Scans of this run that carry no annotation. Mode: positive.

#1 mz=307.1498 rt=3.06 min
major	307.1525
moderate	178.0525 188.0886 263.1038 291.1033 305.1328
minor	99.0813 105.0358 109.0638 113.0590 119.0446 131.0830 168.1391 170.0580 193.0397 193.1199 199.1355 205.0865 211.0650 213.1177 217.0928 219.0367 227.0848 235.1193 236.0393 239.0842 243.1692 245.1049 249.0237 259.0534 284.0668 287.0720 291.0673 291.1761 291.1998 305.0935

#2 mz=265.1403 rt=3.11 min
major	265.1405
moderate	205.0820
minor	121.0826 121.1059 123.0430 125.0597 147.0771 167.0458 167.1127 173.0654 173.0837 173.1256 181.1214 185.0013 189.1305 191.1020 195.1008 202.0687 209.1183 214.9355 217.0838 227.0606 229.1419 231.1541 232.1451 237.0683 245.0669 247.1352 248.7501 249.1460 263.0849

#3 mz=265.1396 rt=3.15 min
major	265.1422
minor	95.0847 99.0418 107.0951 112.0837 125.0573 127.0764 145.0943 147.1187 165.0550 167.1081 171.0996 173.0580 184.9288 187.1125 188.0972 191.1054 205.0837 205.1269 206.0892 209.0905 209.1225 212.9147 213.1240 216.1027 216.9935 217.0904 223.0907 230.1415 233.0722 235.1015 244.2828 247.0483 247.1047 248.0917 249.1523

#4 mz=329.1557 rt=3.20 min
major	329.1567
moderate	149.0613 211.0723 307.0526 311.1295
minor	133.0053 133.0444 193.0674 195.1399 203.0723 203.0950 203.1745 209.1189 210.1023 211.1772 219.1340 249.1369 251.1040 253.0867 255.0846 270.1282 275.1064 275.1592 276.1677 283.1546 291.1999 293.1061 293.1436 300.1337 309.2129 310.0925 311.1863 312.1281 313.1358 327.1106 327.1430

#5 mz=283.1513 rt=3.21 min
major	283.1497
moderate	85.0654 121.0345 125.0549 139.0414 153.1230 155.1429 163.0777 197.0698 200.0359 203.0014 203.0269 215.0233 222.0266 225.1384 229.1210 237.1544 242.0526 245.0486 248.9012 249.1054 253.0942 265.1442 266.1075 266.1335 267.1612
minor	122.9548 204.0554 223.1943 223.9090 251.8791 264.2267 265.0074

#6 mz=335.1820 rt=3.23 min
major	335.1842
moderate	85.0635 107.0493 115.0053 125.0659 167.0330 173.1492 175.0201 181.0544 182.0445 196.1063 199.1073 206.9930 209.1158 223.0811 235.0977 244.0269 245.1575 245.9158 263.1282 267.0893 271.1501 272.8876 273.1212 276.1741 277.1148 288.0376 289.1337 300.1093 301.1728 302.1032 308.1315 316.1073 319.1953 325.0605 333.1712

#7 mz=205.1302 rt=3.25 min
major	205.1299
moderate	97.0559 153.0218 159.0641 163.9842 178.1177 181.0330 184.0708 195.0619
minor	75.1026

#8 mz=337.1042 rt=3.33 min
major	337.1051
moderate	151.0380 151.1090 165.0906 179.0650 193.0952 208.1065 219.0621 227.1060 232.1274 241.1272 242.1209 251.1213 277.0986 279.0746 295.1453 311.1527 316.0901 321.1786 335.1348 335.1774
minor	78.9263 181.0520 225.1744 229.0338 264.8423 266.1630 267.1548 268.2072 291.0846 305.1261 335.2141 335.2943

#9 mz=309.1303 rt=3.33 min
major	151.0380 286.0736 309.1313
moderate	129.0595 131.0877 135.0815 137.0947 155.1033 167.1079 168.9769 175.1073 175.1337 199.0402 201.1247 205.0011 209.0758 209.1564 245.0176 245.0737 248.9893 251.1087 255.1675 257.1276 257.1660 260.0418 261.1187 265.1178 265.7116 272.9901 282.1069 283.0476 287.0993 292.1967 295.0712 307.1099 307.1570

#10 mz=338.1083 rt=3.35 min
major	123.0809 139.0420 151.0333 160.9816 165.0856 181.0468 199.0572 201.0882 222.0092 226.1139 236.0948 237.1946 253.0693 257.2205 258.1379 259.0795 266.1470 271.0656 273.0791 275.0441 279.1680 291.0891 297.0920 301.0871 309.2379 317.1641 319.1889 320.1467 322.1024 323.0645 326.0927 336.2214 338.1082
moderate	267.0867 271.0426 336.1886

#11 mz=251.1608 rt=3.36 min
major	251.1622
moderate	137.0598 155.0886 157.0540 190.1045 198.9308 211.0965 235.0908 241.0996 242.0809
minor	131.0878 175.0547 179.1013 193.1203 194.0762 203.0812 204.0415 234.1497

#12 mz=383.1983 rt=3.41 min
major	381.2228
moderate	95.0458 99.0794 125.0951 131.1106 165.1265 175.1812 213.0773 222.0387 225.1098 225.1536 226.1468 233.1207 236.1384 237.1179 239.0907 252.0627 267.1191 281.1412 308.0727 308.1531 318.1507 323.0894 323.1369 327.1110 329.1311 331.2263 338.2693 351.0946 361.1133 363.1445 367.2051 371.1462 374.2026 381.1845 383.2010

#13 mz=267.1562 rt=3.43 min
major	267.1557
moderate	121.0981 139.0744 150.0972 159.0843 167.1027 192.0781 194.9898 209.1535 231.0453 233.1144 233.1600 242.9334 248.9358 249.0238 249.0639 249.1527 250.1218 251.1226 252.0846 253.0753 253.9409 254.1000
minor	233.0506 251.0549

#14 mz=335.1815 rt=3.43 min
major	335.1830
moderate	125.0950 131.0900 137.0611 150.0606 169.0545 178.0738 181.0491 209.1016 251.1149 278.2201 301.1628 317.1708 319.1387 322.0876 333.0612 333.1676
minor	167.0692 215.0701 217.0695 227.0639 251.1464 252.8789 258.1312 263.0982 279.1510 301.0868 332.7319

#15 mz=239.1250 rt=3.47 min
major	162.0847 185.0501 193.0826 194.1159 217.0721 218.0709 220.0841 220.1048
moderate	121.1024 154.1250 163.0725 205.0407 221.0749 222.1422 223.0960 227.0726

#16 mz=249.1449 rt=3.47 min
major	249.1435
moderate	201.0933
minor	107.0474 167.1051 188.1240 192.1027 194.9173 203.0211 204.1492 207.0561 213.0042 213.1350 219.0660 230.1892 240.9939 241.0743 244.0643

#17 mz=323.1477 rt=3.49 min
major	323.1440
moderate	75.0422 85.0636 97.0638 99.0833 101.0575 115.0737 127.0380 139.0578 139.1001 149.1008 161.0925 165.0929 185.0637 208.1436 209.1101 211.0585 221.1182 223.0944 223.1258 235.1253 244.0239 245.0984 249.1210 261.1506 275.0898 277.1812 301.0900 307.1118 307.1927 309.1568 321.1592
minor	164.8039 187.1393

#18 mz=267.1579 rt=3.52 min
major	267.1548
moderate	123.0851 168.0436 179.1037 185.1180 195.1344 207.1394 214.9124 216.0818 223.0605 234.1128 239.9349 249.1116 249.1512 249.1747 250.1501 251.1654 258.1088
minor	167.1078 193.8763 209.1218

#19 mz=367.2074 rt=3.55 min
major	109.0618 170.0710 191.0995 265.1371 289.0765 329.0875 365.1477 365.1909 365.2344
moderate	95.0845 123.0807 134.9971 177.1263 179.0025 193.1200 213.1497 235.1255 243.0544 251.1685 267.1612 281.1108 284.9907 292.0876 303.0457 309.1955 310.1557 310.1978 313.2251 323.1106 329.2609 333.1751 341.1613 347.1463 349.2023 351.2137 358.1193

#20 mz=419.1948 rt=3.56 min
major	419.1959
moderate	102.0610 105.0297 171.0307 181.0813 195.0314 199.0063 210.1251 219.0898 220.0636 225.1174 229.0758 243.1444 247.0573 247.0893 249.0928 253.0530 263.0432 263.0743 265.1001 273.0557 275.1096 290.0727 291.0877 306.0971 320.0785 342.1699 351.0457 356.1918 377.2246 386.2305 401.1436 401.1782 403.1924 417.1533 417.2230

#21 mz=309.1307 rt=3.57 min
major	245.0452 286.0769 309.1320
moderate	95.0651 101.0675 134.0708 135.0434 137.0938 139.1095 151.1138 155.1082 163.1235 168.0771 173.1415 193.1532 194.9731 197.1162 211.0615 227.0518 229.0758 229.1844 235.0827 263.0594 265.0907 269.0688 269.0916 271.0946 279.0378 283.1010 291.0640 291.1183 291.1421 291.1795 292.0909 292.2237 293.2050

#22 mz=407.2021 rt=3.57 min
major	407.2049
moderate	86.0583 95.0865 105.0746 123.0453 125.0949 155.0710 155.1069 183.0995 189.1060 213.0305 223.0843 224.1385 226.0836 231.1196 233.0766 233.1376 234.1566 235.0888 236.1189 237.1084 246.0565 249.1211 250.0398 251.1291 255.1068 296.9680 325.1721 337.2039 361.1355 371.2148 384.1057 389.1688 389.2120 405.1891 405.2372

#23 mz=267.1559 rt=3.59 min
major	267.1555
moderate	131.0875 165.1312 203.1402 217.0956 236.1034 249.1470 249.2341 255.1193 258.1212
minor	97.0637 98.0669 110.1040 121.1002 135.0455 135.1034 147.1206 187.1174 197.1087 230.9270 249.0863 249.1178

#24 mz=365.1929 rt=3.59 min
major	365.1898
moderate	123.0386 125.0592 147.1158 153.0489 165.0901 173.1204 203.0721 205.1747 217.0369 223.0930 233.0198 233.0563 245.1568 249.1492 251.1619 261.0668 267.1576 268.1089 278.1301 283.2213 288.1052 291.1629 300.1472 317.1088 318.1180 321.2621 322.2481 335.9504 344.1026 347.1843 349.1933 350.2361 354.2203 355.6648 363.2037

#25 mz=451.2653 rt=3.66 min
major	451.2646
moderate	111.0819 123.0805 140.0716 177.0942 181.1212 201.0592 227.0394 237.1877 243.0105 245.1341 249.1058 250.1528 263.0783 263.1332 295.1597 299.0887 309.1623 319.0705 337.1614 352.0719 352.1728 371.1797 375.1845 376.1996 386.1920 389.2310 406.1081 407.1602 432.2608 433.2261 445.1494 449.2505
minor	184.1057 252.0588 253.1096

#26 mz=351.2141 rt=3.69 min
major	351.2090
moderate	99.0435 109.0657 133.1039 153.0932 184.0598 207.0817 211.1306 220.9475 232.1481 235.1404 237.0712 243.0385 258.0764 261.0634 263.1397 273.0948 289.0963 331.1493 333.2000 335.1841 342.3167 349.1595 349.1966
minor	119.0858 209.0782 268.0762 275.1720 284.0228 284.1772 303.1111 315.1731 316.2028 335.1331 338.1439 348.7058

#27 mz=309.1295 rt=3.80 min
major	293.2142 309.1306
moderate	95.0457 105.0670 123.0810 125.0772 139.0791 169.1296 175.1430 181.1216 183.1346 189.1225 190.8738 192.1029 193.0840 193.1560 200.1542 203.0923 207.1357 211.1706 212.1711 233.0840 234.1006 239.0751 241.1395 245.0721 247.1668 249.0898 282.1737 291.0981 291.1286 291.1898 293.0959 293.1901 307.1558 307.1813

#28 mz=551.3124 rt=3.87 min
major	323.1834 549.3060
moderate	111.0527 147.0798 155.0760 155.1008 167.0693 180.1366 181.0492 193.0895 197.0922 246.0660 251.1391 252.0783 263.1176 264.1296 279.1210 293.1300 296.1861 310.1908 322.1734 325.0860 333.1570 340.1285 343.1358 344.1177 351.1801 365.1621 368.0944 404.1487 433.1481 468.1586 479.2849 526.9985 533.3339 543.4860

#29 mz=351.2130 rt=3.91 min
major	351.2101
moderate	101.0636 102.9482 121.0653 123.0366 126.0636 181.0601 182.1416 188.9775 204.9869 207.0851 211.1109 221.1197 226.0599 231.0667 233.1159 235.1012 252.1322 257.1373 267.1223 268.0964 271.9185 272.1517 277.0854 283.1079 289.0699 292.1763 300.1201 305.1261 314.0965 327.0209 331.2009 333.2045 336.1738 349.1670 349.1987

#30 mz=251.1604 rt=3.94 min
major	251.1638
moderate	125.1018
minor	85.0655 123.0786 169.1246 189.1254 215.1287 227.0371 228.9465 231.9303 233.1556 234.9334 243.0485

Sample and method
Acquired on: maXis
Sample: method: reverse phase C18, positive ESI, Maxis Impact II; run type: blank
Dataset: Lululemon clothes study
